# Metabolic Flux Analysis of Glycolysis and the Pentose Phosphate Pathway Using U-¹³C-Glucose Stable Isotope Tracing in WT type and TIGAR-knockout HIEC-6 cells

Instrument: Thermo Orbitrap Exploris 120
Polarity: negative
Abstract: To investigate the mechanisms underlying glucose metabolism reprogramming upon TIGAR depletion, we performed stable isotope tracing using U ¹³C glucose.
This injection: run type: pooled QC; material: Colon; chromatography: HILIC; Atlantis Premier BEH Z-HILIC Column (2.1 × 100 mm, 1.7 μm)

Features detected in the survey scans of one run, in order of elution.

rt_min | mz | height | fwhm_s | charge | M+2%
5.77 | 161.8941 | 2.8e4 | 10 | - | -
5.77 | 169.9365 | 2.7e4 | 2 | - | -
5.78 | 118.9269 | 3.2e5 | 8 | - | -
5.78 | 662.8253 | 4.1e4 | 10 | - | -
5.78 | 482.9802 | 3.9e4 | 3 | - | -
5.78 | 643.0875 | 3.2e4 | 8 | - | -
5.78 | 606.9084 | 2.8e4 | 4 | - | -
5.78 | 117.0200 | 2.8e4 | 8 | - | -
5.78 | 353.0698 | 2.8e4 | 11 | - | -
5.79 | 169.9185 | 3.4e4 | 17 | - | -
5.79 | 114.0561 | 3.3e4 | 7 | - | -
5.79 | 220.9960 | 3.4e4 | 12 | - | -
5.79 | 71.0139 | 2.7e4 | 2 | - | -
5.80 | 99.9257 | 2.8e5 | 4 | - | -
5.80 | 216.8565 | 4.1e4 | 4 | - | -
5.80 | 389.8767 | 2.8e4 | 3 | - | -
5.80 | 213.9083 | 2.2e5 | 15 | - | -
5.80 | 269.1395 | 3.4e4 | 2 | - | -
5.80 | 121.0156 | 2.8e4 | 2 | - | -
5.80 | 378.9827 | 2.8e4 | 4 | - | -
5.81 | 136.8920 | 4.1e5 | 1 | - | -
5.81 | 177.9031 | 3.4e5 | 4 | - | -
5.81 | 194.9001 | 1.8e5 | 10 | - | -
5.81 | 235.9658 | 3.6e4 | 2 | - | -
5.81 | 177.8953 | 1.2e5 | 13 | - | -
5.81 | 347.8596 | 4.4e4 | 15 | - | -
5.81 | 219.8523 | 3.2e4 | 8 | - | -
5.82 | 96.9696 | 2.7e5 | 9 | - | -
5.82 | 78.9590 | 2.5e5 | 6 | - | -
5.82 | 282.9577 | 3.5e4 | 26 | - | -
5.82 | 392.9766 | 2.8e4 | 2 | - | -
5.82 | 552.8851 | 2.8e4 | 3 | - | -
5.83 | 203.0822 | 1.1e5 | 5 | - | -
5.83 | 348.8574 | 4.6e4 | 18 | - | -
5.83 | 78.9590 | 2.3e5 | 2 | - | -
5.83 | 491.8325 | 3.2e4 | 11 | - | -
5.83 | 199.1704 | 3.2e4 | 17 | - | -
5.83 | 393.8883 | 2.8e4 | 5 | - | -
5.84 | 430.8604 | 3.7e4 | 19 | - | -
5.84 | 92.0254 | 3.1e4 | 7 | - | -
5.84 | 478.9747 | 3.0e4 | 2 | - | -
5.84 | 176.9603 | 7.9e4 | 42 | - | -
5.84 | 212.9105 | 1.1e5 | 19 | - | -
5.85 | 211.9292 | 2.3e5 | 35 | - | -
5.85 | 76.9699 | 4.4e4 | 2 | - | -
5.85 | 397.8734 | 3.0e4 | 4 | - | -
5.85 | 168.9206 | 6.2e4 | 12 | - | -
5.86 | 295.9114 | 6.3e4 | 17 | - | -
5.86 | 363.8368 | 3.0e4 | 11 | - | -
5.87 | 194.9002 | 1.8e5 | 7 | - | -
5.87 | 235.9656 | 3.6e4 | 1 | - | -
5.87 | 377.9144 | 6.4e4 | 12 | - | -
5.87 | 76.9700 | 4.5e4 | 2 | - | -
5.87 | 178.9726 | 3.2e4 | 10 | - | -
5.87 | 658.9430 | 2.8e4 | 8 | - | -
5.88 | 214.9059 | 4.8e4 | 13 | - | -
5.88 | 171.1027 | 4.1e4 | 1 | - | -
5.88 | 429.8626 | 3.5e4 | 15 | - | -
5.88 | 87.0451 | 3.0e4 | 6 | - | -
5.88 | 293.8366 | 3.0e4 | 5 | - | -
5.88 | 394.8672 | 2.9e4 | 2 | - | -
5.89 | 663.8233 | 4.3e4 | 18 | - | -
5.89 | 165.0193 | 4.0e4 | 6 | - | -
5.89 | 328.8512 | 3.0e4 | 3 | - | -
5.89 | 124.0404 | 2.9e4 | 5 | - | -
5.90 | 177.9031 | 3.3e5 | 9 | - | -
5.90 | 99.9259 | 2.2e5 | 3 | - | -
5.90 | 78.9590 | 2.1e5 | 11 | - | -
5.90 | 664.8214 | 4.0e4 | 10 | - | -
5.90 | 339.7963 | 3.5e4 | 12 | - | -
5.90 | 135.8948 | 2.3e5 | 18 | - | -
5.90 | 89.0244 | 2.2e5 | 16 | - | -
5.90 | 250.9845 | 3.2e4 | 2 | - | -
5.91 | 276.9408 | 3.5e4 | 5 | - | -
5.91 | 220.9960 | 3.0e4 | 3 | - | -
5.91 | 92.0345 | 2.9e4 | 8 | - | -
5.91 | 136.8919 | 4.5e5 | 2 | - | -
5.91 | 134.0472 | 1.9e5 | 273 | - | -
5.91 | 189.8639 | 5.3e4 | 19 | - | -
5.91 | 662.8251 | 3.8e4 | 5 | - | -
5.91 | 161.8941 | 3.7e4 | 9 | - | -
5.91 | 273.8906 | 3.4e4 | 6 | - | -
5.91 | 316.7791 | 2.8e4 | 4 | - | -
5.92 | 177.8953 | 1.3e5 | 5 | - | -
5.92 | 269.2122 | 3.8e4 | 13 | - | -
5.92 | 309.1744 | 3.4e4 | 9 | - | -
5.92 | 99.0067 | 3.0e4 | 11 | - | -
5.92 | 154.9656 | 5.2e4 | 8 | - | -
5.92 | 266.1513 | 3.4e4 | 2 | - | -
5.92 | 160.9358 | 3.2e4 | 30 | - | -
5.92 | 87.0088 | 3.1e4 | 2 | - | -
5.93 | 176.8925 | 2.9e4 | 2 | - | -
5.93 | 193.9632 | 3.0e4 | 2 | - | -
5.94 | 505.9884 | 3.2e4 | 4 | - | -
5.94 | 657.9452 | 2.8e4 | 2 | - | -
5.94 | 271.8883 | 2.7e4 | 5 | - | -
5.94 | 99.9257 | 2.9e5 | 3 | - | -
5.94 | 294.9135 | 3.9e4 | 24 | - | -
5.94 | 393.8882 | 2.7e4 | 2 | - | -
5.94 | 315.9300 | 4.0e4 | 7 | - | -
5.94 | 119.9470 | 2.7e4 | 5 | - | -
5.95 | 154.9474 | 2.7e5 | 63 | - | -
5.95 | 145.0268 | 3.6e4 | 30 | - | -
5.95 | 317.2850 | 3.2e4 | 17 | - | -
5.95 | 210.1580 | 3.0e4 | 2 | - | -
5.96 | 196.9043 | 3.3e5 | 42 | - | -
5.96 | 99.9257 | 3.0e5 | 5 | - | -
5.96 | 342.7981 | 3.9e4 | 8 | - | -
5.96 | 447.9023 | 1.3e5 | 109 | - | -
5.96 | 353.9433 | 3.9e4 | 2 | - | -
5.96 | 588.8777 | 3.7e4 | 6 | - | -
5.96 | 534.9290 | 3.1e4 | 6 | - | -
5.97 | 376.9165 | 4.0e4 | 21 | - | -
5.97 | 347.8767 | 3.4e4 | 2 | - | -
5.97 | 296.9779 | 3.0e4 | 5 | - | -
5.98 | 177.9031 | 3.0e5 | 2 | - | -
5.98 | 134.8971 | 4.2e4 | 10 | - | -
5.98 | 318.8675 | 3.5e4 | 5 | - | -
5.98 | 121.0156 | 3.1e4 | 9 | - | -
5.98 | 203.0741 | 3.0e4 | 4 | - | -
5.98 | 123.9021 | 2.8e4 | 3 | - | -
5.98 | 194.9003 | 1.7e5 | 9 | - | -
5.98 | 647.8419 | 3.3e4 | 6 | - | -
5.98 | 195.8995 | 3.2e4 | 3 | - | -
5.98 | 459.8848 | 2.9e4 | 4 | - | -
5.98 | 213.9083 | 1.9e5 | 22 | - | -
5.98 | 589.8755 | 2.9e4 | 5 | - | -
5.99 | 178.8923 | 4.4e4 | 32 | - | -
5.99 | 592.9138 | 3.7e4 | 7 | - | -
5.99 | 338.9887 | 6.5e4 | 17 | - | -
5.99 | 237.9562 | 3.8e4 | 15 | - | -
5.99 | 236.9922 | 3.1e4 | 3 | - | -
5.99 | 114.0561 | 3.0e4 | 5 | - | -
5.99 | 92.0254 | 2.8e4 | 3 | - | -
6.00 | 118.9269 | 3.4e5 | 9 | - | -
6.00 | 474.9680 | 4.5e4 | 9 | - | -
6.00 | 415.9536 | 3.7e4 | 13 | - | -
6.00 | 146.9660 | 3.7e4 | 3 | - | -
6.00 | 505.9885 | 2.7e4 | 4 | - | -
6.00 | 412.9153 | 3.3e4 | 10 | - | -
6.00 | 127.0150 | 2.8e4 | 6 | - | -
6.01 | 173.9575 | 3.2e4 | 12 | - | -
6.01 | 588.8953 | 3.0e4 | 2 | - | -
6.01 | 96.0091 | 2.8e4 | 6 | - | -
6.01 | 363.8367 | 2.7e4 | 4 | - | -
6.01 | 534.9290 | 3.3e4 | 8 | - | -
6.01 | 466.8564 | 2.9e4 | 9 | - | -
6.01 | 101.0244 | 2.8e4 | 4 | - | -
6.02 | 158.9391 | 4.5e5 | 2 | - | -
6.02 | 194.9007 | 1.7e5 | 6 | - | -
6.02 | 645.8467 | 3.0e4 | 15 | - | -
6.02 | 369.9250 | 2.3e5 | 167 | - | -
6.02 | 664.8215 | 3.6e4 | 10 | - | -
6.03 | 76.9700 | 5.3e4 | 5 | - | -
6.03 | 197.8565 | 3.2e4 | 2 | - | -
6.03 | 348.8754 | 3.1e4 | 5 | - | -
6.03 | 171.1026 | 3.0e4 | 10 | - | -
6.03 | 273.8907 | 4.1e4 | 6 | - | -
6.03 | 496.9589 | 3.5e4 | 6 | - | -
6.03 | 169.9928 | 3.5e4 | 9 | - | -
6.04 | 487.8615 | 3.5e4 | 7 | - | -
6.04 | 158.9391 | 4.2e5 | 2 | - | -
6.05 | 169.9185 | 3.4e4 | 8 | - | -
6.05 | 269.1394 | 3.3e4 | 15 | - | -
6.05 | 451.9283 | 3.1e4 | 5 | - | -
6.05 | 161.0217 | 3.0e4 | 8 | - | -
6.05 | 411.9177 | 2.9e4 | 16 | - | -
6.06 | 134.8971 | 4.2e4 | 5 | - | -
6.06 | 164.8954 | 3.1e4 | 2 | - | -
6.06 | 415.9537 | 2.9e4 | 3 | - | -
6.07 | 138.8901 | 4.1e4 | 7 | - | -
6.07 | 194.9001 | 1.9e5 | 8 | - | -
6.07 | 141.9238 | 5.0e4 | 4 | - | -
6.07 | 121.0156 | 3.6e4 | 7 | - | -
6.07 | 353.0698 | 4.0e4 | 17 | - | -
6.07 | 552.8849 | 3.0e4 | 5 | - | -
6.08 | 76.9699 | 4.7e4 | 2 | - | -
6.08 | 643.0882 | 2.9e4 | 11 | - | -
6.08 | 446.9045 | 6.0e4 | 49 | - | -
6.08 | 199.1704 | 3.1e4 | 6 | - | -
6.09 | 203.0741 | 3.4e4 | 5 | - | -
6.09 | 273.8903 | 3.3e4 | 2 | - | -
6.09 | 87.0451 | 3.1e4 | 5 | - | -
6.09 | 175.9087 | 2.9e4 | 4 | - | -
6.10 | 201.0709 | 1.6e5 | 53 | - | -
6.10 | 494.9186 | 3.7e4 | 6 | - | -
6.10 | 469.8843 | 3.4e4 | 24 | - | -
6.10 | 161.0455 | 3.4e4 | 5 | - | -
6.10 | 134.8970 | 4.2e4 | 5 | - | -
6.10 | 492.8303 | 3.4e4 | 6 | - | -
6.10 | 551.8872 | 2.8e4 | 4 | - | -
6.11 | 76.9699 | 5.5e4 | 1 | - | -
6.11 | 266.0895 | 4.1e4 | 15 | - | -
6.11 | 100.9461 | 3.5e4 | 19 | - | -
6.11 | 486.8640 | 4.7e4 | 3 | - | -
6.11 | 133.0268 | 3.1e4 | 6 | - | -
6.11 | 72.9931 | 2.9e4 | 2 | - | -
6.12 | 313.9331 | 3.2e4 | 17 | - | -
6.12 | 99.9257 | 3.0e5 | 6 | - | -
6.12 | 394.8675 | 5.7e4 | 18 | - | -
